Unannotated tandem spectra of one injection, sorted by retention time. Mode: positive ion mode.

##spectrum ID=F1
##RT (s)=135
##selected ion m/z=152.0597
mz|intensity
150.126|100
135.103|44
120.085|20
132.005|16
110.976|12
136.108|12
150.163|12
118.063|11
119.038|11
88.947|11
131.002|11
100.989|9
112.006|9
124.991|9
149.017|9
134.097|8
136.935|8
118.981|8
116.935|7
134.944|7
128.985|6
$$$$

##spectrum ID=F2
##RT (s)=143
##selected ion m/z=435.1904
mz|intensity
321.120|100
189.042|54
303.109|44
143.038|41
161.047|38
171.033|37
207.056|33
339.133|23
229.115|17
251.082|17
293.128|17
275.114|16
322.125|16
153.024|15
235.043|14
340.137|13
257.103|13
435.186|12
247.120|9
225.059|9
197.988|8
154.021|7
$$$$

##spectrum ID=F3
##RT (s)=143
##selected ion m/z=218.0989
mz|intensity
171.031|100
153.021|52
189.048|47
110.975|41
152.062|34
143.037|33
207.052|33
124.989|31
161.062|28
170.069|27
149.043|23
161.040|23
115.075|23
143.064|19
177.010|19
171.066|18
122.030|17
104.027|17
140.041|16
170.045|16
133.009|15
138.039|15
$$$$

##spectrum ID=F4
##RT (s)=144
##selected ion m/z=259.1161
mz|intensity
259.114|100
217.037|18
153.022|17
107.049|13
98.975|13
155.085|10
121.031|10
235.045|9
223.044|9
157.074|8
185.120|8
203.018|8
237.043|8
116.995|8
147.000|8
207.050|7
143.045|7
110.975|7
132.043|7
154.061|7
257.101|7
131.003|7
$$$$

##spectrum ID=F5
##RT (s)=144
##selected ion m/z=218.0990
mz|intensity
171.032|100
153.023|57
189.044|56
110.975|52
104.028|41
128.982|36
135.003|29
143.053|27
134.051|26
115.077|25
124.988|24
152.058|24
207.050|23
161.059|22
114.967|18
105.005|16
130.060|16
172.032|16
170.068|15
97.065|14
188.071|14
206.061|14
$$$$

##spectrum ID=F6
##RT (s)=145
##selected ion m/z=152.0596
mz|intensity
150.127|100
135.104|39
134.096|25
110.975|12
150.027|10
120.082|8
130.054|8
111.980|8
106.065|8
128.989|8
112.977|7
133.998|7
121.066|7
136.106|7
140.036|7
152.059|7
146.995|6
91.054|6
$$$$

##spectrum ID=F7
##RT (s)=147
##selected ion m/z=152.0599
mz|intensity
150.127|100
135.103|47
134.097|17
112.996|9
136.106|8
134.067|8
132.006|7
130.998|7
112.008|7
105.073|7
111.974|7
137.019|7
119.071|6
94.998|6
120.079|6
146.995|5
141.048|5
107.071|5
$$$$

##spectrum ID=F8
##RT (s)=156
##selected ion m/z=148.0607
mz|intensity
135.104|100
134.096|36
132.000|17
124.017|15
121.086|12
132.077|11
130.998|10
139.065|10
103.926|8
121.035|8
120.078|8
128.980|8
$$$$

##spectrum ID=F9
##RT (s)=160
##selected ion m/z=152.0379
mz|intensity
150.127|100
135.103|42
134.096|28
136.105|14
120.083|8
119.029|8
136.996|8
149.119|7
84.979|7
149.012|7
137.043|7
150.014|7
118.065|6
134.947|6
128.015|6
144.025|6
110.007|5
121.087|5
93.070|4
$$$$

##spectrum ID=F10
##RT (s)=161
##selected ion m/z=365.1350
mz|intensity
365.136|100
135.001|25
235.006|22
321.083|20
160.072|20
349.010|20
287.056|20
130.931|18
317.931|18
220.051|18
110.012|17
300.902|17
181.099|17
237.046|17
273.032|17
297.109|17
244.973|17
359.242|17
229.070|16
338.066|16
339.223|16
132.100|15
$$$$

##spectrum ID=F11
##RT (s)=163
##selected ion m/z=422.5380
mz|intensity
149.011|100
211.059|94
313.203|85
331.217|72
270.971|65
101.003|61
136.077|60
306.036|60
377.328|60
258.982|59
285.053|58
366.079|58
120.970|57
191.179|57
172.122|56
267.051|56
150.027|55
237.027|54
303.070|54
372.043|54
376.111|54
221.030|53
$$$$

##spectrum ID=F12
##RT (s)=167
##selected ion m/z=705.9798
mz|intensity
644.006|100
645.017|25
641.494|17
222.946|14
274.046|14
646.004|14
705.975|14
393.286|14
340.001|13
365.942|13
423.124|13
348.193|13
441.098|13
344.888|12
395.060|12
602.013|12
234.122|12
623.024|12
526.118|11
582.039|11
410.081|11
447.226|11
$$$$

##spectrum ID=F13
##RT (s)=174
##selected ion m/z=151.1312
mz|intensity
135.104|100
134.096|45
151.131|37
136.106|26
120.082|12
134.010|11
132.001|9
132.084|7
119.049|6
110.007|6
110.974|6
105.034|6
137.110|6
138.070|6
123.093|6
102.013|5
98.979|5
115.051|5
129.954|4
$$$$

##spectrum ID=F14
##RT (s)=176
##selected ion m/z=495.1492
mz|intensity
495.147|100
375.197|43
315.297|16
349.021|15
327.228|15
181.095|14
251.088|13
325.212|13
276.132|13
219.020|13
335.171|12
456.142|12
278.994|12
288.954|12
340.137|12
345.169|12
376.204|12
320.060|11
477.208|11
326.117|11
423.001|11
231.220|10
$$$$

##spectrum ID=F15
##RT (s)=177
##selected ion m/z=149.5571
mz|intensity
135.104|100
134.096|66
136.108|21
124.049|9
107.010|9
120.084|9
93.068|8
131.999|8
107.074|8
122.062|7
133.927|7
131.007|6
135.146|6
124.016|5
128.015|5
130.966|4
$$$$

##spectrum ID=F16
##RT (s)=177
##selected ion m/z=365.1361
mz|intensity
183.113|100
155.117|90
365.135|64
283.034|22
245.085|19
363.161|16
170.047|14
211.044|13
332.052|12
120.085|12
257.074|12
281.162|12
321.076|12
151.091|12
302.042|11
322.257|11
156.118|11
218.073|11
289.031|11
260.027|11
131.007|11
285.070|11
$$$$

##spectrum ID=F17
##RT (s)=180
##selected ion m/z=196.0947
mz|intensity
196.093|100
146.068|32
118.942|30
169.013|27
175.067|27
165.014|27
148.022|26
141.060|24
149.012|24
103.053|24
141.141|24
164.994|24
174.951|23
130.999|22
166.164|22
151.082|22
183.007|22
181.018|21
174.988|20
178.034|20
153.062|20
154.062|20
$$$$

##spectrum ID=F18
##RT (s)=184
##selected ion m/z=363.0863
mz|intensity
317.071|100
302.021|71
336.882|62
315.046|62
162.047|61
164.082|61
341.111|59
163.008|58
219.120|57
170.008|56
307.085|55
283.104|54
174.073|54
289.993|52
306.057|52
314.897|52
272.103|51
273.069|51
337.196|50
158.920|49
169.130|49
333.013|48
$$$$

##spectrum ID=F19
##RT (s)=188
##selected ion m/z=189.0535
mz|intensity
189.054|100
134.031|28
123.018|27
104.056|24
112.015|18
140.039|17
107.050|15
164.077|15
166.049|15
139.023|14
152.064|13
126.030|13
159.054|13
161.045|13
127.039|12
134.098|12
157.033|12
163.087|12
177.021|12
119.049|12
156.001|12
125.028|11
$$$$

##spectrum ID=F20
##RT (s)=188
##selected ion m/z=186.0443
mz|intensity
177.021|100
121.023|98
112.018|49
105.069|28
130.027|28
103.053|28
159.012|27
163.041|20
91.052|17
104.060|13
161.047|12
103.093|12
142.040|12
94.006|12
131.051|12
164.049|11
173.053|10
179.024|10
111.081|10
113.021|10
121.062|9
149.042|9
$$$$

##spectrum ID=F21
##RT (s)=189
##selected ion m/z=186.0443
mz|intensity
103.054|100
121.022|100
177.021|76
159.011|67
103.011|40
104.060|30
112.019|28
105.072|26
130.027|22
149.058|15
155.046|14
141.043|13
119.050|13
164.044|12
111.053|12
152.064|12
133.048|12
94.008|12
91.073|11
158.956|11
120.059|11
151.047|11
$$$$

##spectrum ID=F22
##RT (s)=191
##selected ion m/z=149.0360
mz|intensity
135.104|100
134.097|51
103.053|12
121.090|12
136.107|10
109.028|8
132.007|8
106.065|8
120.083|8
121.018|7
135.035|7
105.028|7
131.051|7
102.045|6
135.072|6
129.071|6
131.002|6
107.071|5
128.985|4
$$$$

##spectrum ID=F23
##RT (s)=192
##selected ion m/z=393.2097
mz|intensity
393.208|100
149.019|9
198.005|7
207.005|6
124.959|6
303.223|6
204.911|6
260.100|6
358.186|6
324.025|6
205.088|5
181.097|5
371.985|5
120.078|5
228.986|5
328.089|5
100.969|5
197.006|5
197.054|5
212.002|5
229.076|5
339.004|5
$$$$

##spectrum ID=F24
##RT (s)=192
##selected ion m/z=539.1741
mz|intensity
539.175|100
419.225|24
371.080|22
438.240|19
354.085|17
405.055|13
498.481|12
264.961|12
445.447|12
262.114|12
391.031|11
262.998|11
372.072|11
341.209|11
409.110|11
193.998|10
209.014|10
338.070|10
224.986|10
361.047|10
326.926|10
183.144|9
$$$$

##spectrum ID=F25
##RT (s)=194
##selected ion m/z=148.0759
mz|intensity
135.104|100
134.096|55
132.003|22
120.083|19
105.071|14
103.055|11
107.076|10
132.022|10
110.975|10
106.004|8
106.061|8
124.015|8
128.989|7
136.054|7
$$$$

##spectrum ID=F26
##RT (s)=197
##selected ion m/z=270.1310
mz|intensity
270.131|100
248.127|16
211.144|15
257.132|13
131.000|7
115.955|6
177.008|5
168.140|5
155.103|5
209.002|5
195.028|5
258.118|5
147.075|5
194.009|5
252.124|5
117.072|4
130.070|4
184.045|4
182.905|4
98.060|4
105.069|4
233.994|4
$$$$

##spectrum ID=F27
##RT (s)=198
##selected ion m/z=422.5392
mz|intensity
211.139|100
357.129|67
322.018|66
210.028|52
280.982|52
211.034|50
213.122|49
257.007|47
325.944|47
367.016|47
414.964|47
214.042|47
331.227|45
359.061|44
218.008|43
249.910|42
217.195|41
351.957|41
274.056|41
228.953|40
249.092|40
386.022|40
$$$$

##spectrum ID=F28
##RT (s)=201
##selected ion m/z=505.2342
mz|intensity
313.105|100
295.095|64
331.117|54
285.111|35
505.231|34
267.100|33
303.122|31
249.092|18
296.096|16
314.106|16
268.105|10
286.117|9
211.144|8
332.112|8
333.128|8
315.107|7
490.262|7
277.089|6
251.097|6
297.131|6
304.121|5
103.007|5
$$$$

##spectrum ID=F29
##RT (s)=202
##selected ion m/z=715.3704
mz|intensity
505.231|100
313.106|81
523.241|67
331.118|64
295.095|51
524.249|25
506.235|23
285.111|16
296.105|13
297.068|12
211.141|11
303.122|11
268.104|10
267.101|9
477.236|9
296.192|8
315.108|8
249.094|8
356.967|8
375.059|7
415.264|7
508.241|7
$$$$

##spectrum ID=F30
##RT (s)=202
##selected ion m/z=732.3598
mz|intensity
330.098|100
540.237|72
348.106|56
312.087|36
522.215|36
523.241|29
524.222|26
622.019|25
521.203|25
329.072|23
729.141|23
539.314|23
493.217|22
420.128|22
644.010|21
602.677|21
641.519|20
332.108|20
423.042|19
489.127|19
645.169|19
305.045|19
$$$$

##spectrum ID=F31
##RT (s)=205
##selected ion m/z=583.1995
mz|intensity
583.198|100
463.253|23
483.273|14
390.095|12
445.267|10
407.060|9
277.023|9
491.167|9
417.994|9
285.107|8
241.021|8
379.047|8
455.997|8
177.015|8
324.222|8
367.897|8
193.993|8
301.016|8
373.184|8
507.604|8
257.933|7
476.001|7
$$$$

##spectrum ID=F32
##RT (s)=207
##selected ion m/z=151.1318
mz|intensity
135.104|100
134.097|57
151.131|34
120.085|20
110.976|18
143.026|12
104.035|11
131.069|9
137.113|9
103.052|8
128.026|8
131.999|8
97.022|7
148.078|7
136.107|7
134.977|6
135.178|6
149.060|6
119.075|5
149.009|5
90.980|5
94.013|4
$$$$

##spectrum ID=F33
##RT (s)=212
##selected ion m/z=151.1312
mz|intensity
135.103|100
134.096|40
151.130|38
120.081|35
136.106|15
106.065|14
134.945|9
110.976|8
146.032|8
115.055|8
103.056|8
140.043|8
137.105|7
110.101|7
132.002|7
148.039|7
130.065|6
107.045|6
92.054|5
135.882|5
121.081|5
123.963|4
$$$$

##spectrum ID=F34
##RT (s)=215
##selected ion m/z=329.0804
mz|intensity
283.070|100
301.085|92
329.080|48
319.095|41
302.084|24
267.118|17
245.130|14
160.014|13
125.077|11
228.067|11
174.047|9
318.876|9
191.005|9
194.942|9
243.042|9
257.077|9
131.006|9
156.026|8
299.064|8
154.014|8
246.080|8
134.982|8
$$$$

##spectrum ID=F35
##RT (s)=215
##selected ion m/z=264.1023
mz|intensity
264.100|100
262.097|54
120.080|26
160.052|21
166.084|20
217.074|17
169.058|13
199.071|13
245.136|13
219.090|11
227.122|9
199.045|9
199.124|8
153.070|8
182.050|8
234.104|8
107.014|8
184.075|8
197.977|7
244.089|7
262.043|7
131.036|7
$$$$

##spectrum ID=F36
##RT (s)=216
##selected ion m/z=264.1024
mz|intensity
264.102|100
262.098|88
217.079|84
262.135|81
244.083|67
202.086|58
181.106|55
239.043|52
160.046|46
176.042|45
112.989|44
245.128|41
101.025|41
218.082|40
219.017|39
222.031|39
230.077|38
123.115|38
154.039|38
164.042|36
120.083|36
220.097|36
$$$$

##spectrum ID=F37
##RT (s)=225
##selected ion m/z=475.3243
mz|intensity
475.320|100
267.112|13
301.088|12
171.056|9
233.085|9
231.111|8
426.167|8
452.544|8
453.048|8
249.083|8
130.997|8
142.934|8
120.076|8
224.950|8
252.926|8
221.036|7
413.267|7
205.972|7
228.067|7
319.093|7
245.134|7
316.050|7
$$$$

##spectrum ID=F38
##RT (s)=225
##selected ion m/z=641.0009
mz|intensity
394.655|100
272.085|84
267.113|72
397.063|70
576.119|52
395.119|48
400.254|48
273.082|46
375.116|46
398.123|46
488.153|46
268.115|45
324.107|45
176.029|43
517.711|43
150.056|43
399.328|43
303.098|41
517.222|41
201.063|41
373.103|40
545.209|40
$$$$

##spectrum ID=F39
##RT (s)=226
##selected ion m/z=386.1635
mz|intensity
264.102|100
283.074|11
301.084|8
345.054|8
319.095|7
245.127|7
120.081|6
265.104|5
217.133|5
320.100|4
$$$$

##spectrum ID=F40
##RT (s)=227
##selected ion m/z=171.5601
mz|intensity
160.052|100
151.045|35
169.056|30
159.031|17
129.053|16
142.040|11
164.070|10
159.050|9
170.057|9
146.053|9
137.047|9
162.049|8
138.062|8
120.046|8
125.071|8
122.992|8
91.052|8
103.051|8
169.003|8
124.042|7
150.981|7
107.055|7
$$$$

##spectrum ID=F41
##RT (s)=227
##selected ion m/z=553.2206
mz|intensity
553.219|100
264.101|90
551.220|54
386.161|34
327.108|32
307.105|23
309.099|23
245.131|22
306.120|21
289.092|15
533.206|14
325.113|10
386.666|10
283.076|9
460.166|8
227.113|8
310.119|8
236.054|8
120.081|7
265.104|7
308.103|7
301.083|7
$$$$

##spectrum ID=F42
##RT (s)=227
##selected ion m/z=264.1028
mz|intensity
264.101|100
160.051|12
245.128|9
190.057|7
138.058|6
199.060|6
246.126|5
201.136|5
169.058|5
150.041|4
176.056|4
120.080|4
154.077|4
136.003|3
222.037|3
125.071|3
217.131|3
227.122|3
153.073|3
151.048|3
134.987|3
145.078|3
$$$$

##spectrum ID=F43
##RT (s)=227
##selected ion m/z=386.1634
mz|intensity
264.101|100
319.093|18
283.074|17
301.086|15
317.060|11
160.049|10
217.134|10
265.108|8
199.061|7
129.050|6
120.082|6
364.082|6
245.127|5
318.060|5
154.073|4
299.049|4
345.052|4
329.075|4
$$$$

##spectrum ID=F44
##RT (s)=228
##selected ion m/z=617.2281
mz|intensity
373.102|100
391.116|69
283.078|68
540.007|60
301.090|54
413.978|46
455.988|44
374.099|39
302.091|35
290.928|34
289.946|33
333.944|32
319.091|32
475.989|28
249.083|28
450.079|26
337.993|26
332.930|25
450.139|25
184.964|25
353.966|25
439.173|25
$$$$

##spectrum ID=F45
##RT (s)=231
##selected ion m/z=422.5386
mz|intensity
377.012|100
131.003|61
177.005|40
181.023|29
267.113|26
325.962|25
415.980|25
332.037|23
283.073|22
211.143|21
311.035|21
313.226|21
255.067|20
302.091|20
98.975|19
112.993|19
365.169|19
402.020|18
299.009|18
321.151|17
107.966|17
168.993|17
$$$$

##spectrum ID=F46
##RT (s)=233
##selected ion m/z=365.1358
mz|intensity
365.136|100
236.066|13
207.013|12
211.146|12
171.147|12
196.987|12
248.000|12
152.069|11
187.089|11
318.158|11
259.085|11
276.083|11
315.162|10
296.150|10
316.152|10
167.009|10
209.028|10
275.121|10
309.045|9
168.078|9
97.073|9
229.157|9
$$$$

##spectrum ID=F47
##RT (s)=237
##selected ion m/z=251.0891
mz|intensity
251.087|100
249.110|13
112.027|12
180.985|10
234.155|9
162.975|9
130.988|9
134.058|9
235.096|9
193.994|9
194.934|9
246.024|9
221.125|9
213.117|8
220.152|8
199.973|8
131.009|8
233.018|8
105.002|8
128.982|8
136.984|8
161.022|8
$$$$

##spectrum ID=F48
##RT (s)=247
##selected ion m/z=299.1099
mz|intensity
299.109|100
176.936|17
213.074|13
129.958|10
134.977|10
297.059|10
245.128|9
191.173|9
195.060|8
233.933|8
182.080|8
247.083|8
257.250|8
221.226|8
140.067|8
196.172|8
157.079|7
183.117|7
156.101|7
226.954|7
259.040|7
221.113|7
$$$$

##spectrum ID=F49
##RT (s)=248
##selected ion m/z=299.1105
mz|intensity
299.108|100
257.247|16
165.979|13
265.248|12
240.054|9
107.078|9
199.062|9
238.976|9
125.073|9
275.247|9
141.077|9
169.047|9
259.056|9
107.049|9
223.249|9
109.101|8
111.041|8
181.159|8
195.070|8
123.119|8
125.131|8
219.076|8
$$$$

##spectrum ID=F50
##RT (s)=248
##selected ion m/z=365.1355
mz|intensity
365.136|100
150.061|21
362.697|19
149.022|17
288.068|16
296.023|16
360.249|16
320.171|14
331.950|14
132.104|14
214.995|14
303.105|14
207.131|14
167.993|14
321.069|14
245.983|13
290.122|13
311.976|13
342.943|13
332.012|13
195.100|13
276.036|13
$$$$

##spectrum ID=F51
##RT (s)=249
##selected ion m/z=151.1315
mz|intensity
135.104|100
134.097|43
136.108|14
144.092|8
93.070|8
151.133|7
105.069|7
104.068|6
132.120|6
137.105|6
110.978|5
105.995|5
123.007|5
132.001|5
107.067|5
$$$$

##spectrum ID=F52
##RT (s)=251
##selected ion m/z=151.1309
mz|intensity
135.103|100
134.097|22
151.129|15
120.081|11
121.084|10
136.110|7
97.099|7
110.978|5
122.095|5
132.082|5
123.100|5
137.112|4
95.965|4
$$$$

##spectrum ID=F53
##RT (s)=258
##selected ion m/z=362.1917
mz|intensity
362.188|100
359.681|17
188.139|14
271.125|13
339.223|12
167.102|11
212.008|11
340.082|10
224.056|10
214.930|9
243.092|9
351.215|9
359.249|9
222.860|9
284.106|9
360.198|9
339.025|9
149.024|8
130.063|8
171.066|8
132.080|8
314.181|8
$$$$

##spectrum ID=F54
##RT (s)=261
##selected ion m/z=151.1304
mz|intensity
135.103|100
151.132|58
134.097|39
136.107|24
120.080|12
149.121|7
131.075|7
112.029|7
119.072|6
132.002|6
128.046|6
137.110|6
107.082|6
108.080|6
106.063|6
121.083|5
128.992|5
139.003|5
118.966|5
91.042|5
$$$$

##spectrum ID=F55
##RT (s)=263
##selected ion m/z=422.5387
mz|intensity
181.097|100
377.015|82
267.982|56
239.139|53
131.001|51
202.044|45
392.126|44
177.111|43
205.153|42
330.979|42
211.096|40
258.109|40
214.107|39
309.146|38
386.018|38
400.235|38
367.138|37
397.977|37
183.080|36
121.983|36
361.054|36
267.119|35
$$$$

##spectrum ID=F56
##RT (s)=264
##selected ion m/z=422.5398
mz|intensity
181.098|100
377.019|85
253.002|48
131.001|46
241.961|46
313.199|46
396.097|46
397.024|46
255.214|45
249.111|42
251.997|41
374.931|41
238.036|41
93.061|40
259.976|39
379.248|39
379.457|39
411.989|39
296.993|37
295.192|37
229.154|35
375.436|35
$$$$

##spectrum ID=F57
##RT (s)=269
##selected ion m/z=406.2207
mz|intensity
406.217|100
148.078|20
395.230|12
205.144|11
388.219|9
204.141|8
136.077|8
363.950|8
373.961|8
395.732|8
175.098|7
269.930|7
227.942|7
262.166|7
198.103|7
357.245|7
377.019|7
131.002|7
237.088|7
258.089|7
332.092|7
379.993|7
$$$$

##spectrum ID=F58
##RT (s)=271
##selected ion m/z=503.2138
mz|intensity
229.097|100
184.075|52
503.214|42
230.102|29
183.091|26
356.157|25
130.064|19
291.983|11
501.667|10
171.118|10
471.088|9
328.157|9
347.095|9
283.148|9
256.162|9
293.127|9
142.062|8
127.012|8
400.800|8
461.757|8
400.020|8
495.805|8
$$$$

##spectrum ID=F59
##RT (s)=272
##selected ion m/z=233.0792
mz|intensity
233.078|100
212.005|11
215.126|11
151.035|7
133.026|7
193.992|7
195.039|7
145.967|6
190.975|6
157.078|6
181.092|6
212.960|6
208.982|6
144.954|5
147.007|5
137.017|5
97.964|5
221.024|5
148.975|5
158.076|5
217.118|5
170.058|5
$$$$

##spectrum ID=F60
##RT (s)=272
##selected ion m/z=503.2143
mz|intensity
229.099|100
184.077|31
503.216|23
230.094|22
146.060|19
183.092|19
185.079|17
412.066|15
404.955|15
184.113|15
268.983|15
430.193|14
245.060|14
337.101|14
482.211|13
235.956|13
131.076|12
399.078|12
412.019|12
175.043|12
261.091|11
142.057|11
$$$$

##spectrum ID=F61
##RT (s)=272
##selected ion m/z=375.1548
mz|intensity
194.081|100
152.071|84
131.000|39
375.151|31
195.083|24
134.061|19
95.082|18
344.153|18
334.082|17
243.019|17
273.977|16
277.109|16
283.171|16
347.161|16
303.070|16
263.001|14
199.124|14
136.077|14
227.121|14
170.060|13
269.937|13
271.089|13
$$$$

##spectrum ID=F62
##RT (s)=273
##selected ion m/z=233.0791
mz|intensity
233.077|100
187.065|8
152.062|7
133.966|7
164.039|7
210.946|7
113.962|7
209.066|6
144.937|6
117.957|5
190.107|5
158.091|5
157.074|5
191.982|5
178.996|5
138.946|5
158.054|5
100.965|5
163.148|5
193.994|5
131.009|5
120.080|4
$$$$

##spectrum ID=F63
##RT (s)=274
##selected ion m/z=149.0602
mz|intensity
135.104|100
134.097|57
136.109|20
120.078|12
116.015|9
132.079|9
105.034|8
146.990|7
110.978|7
100.997|7
147.034|7
149.063|6
118.067|6
106.065|6
103.059|6
147.089|6
106.050|5
132.006|5
$$$$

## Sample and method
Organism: Lactobacillus fermentum
Instrument: maXis
Material: biofilm extract
Project: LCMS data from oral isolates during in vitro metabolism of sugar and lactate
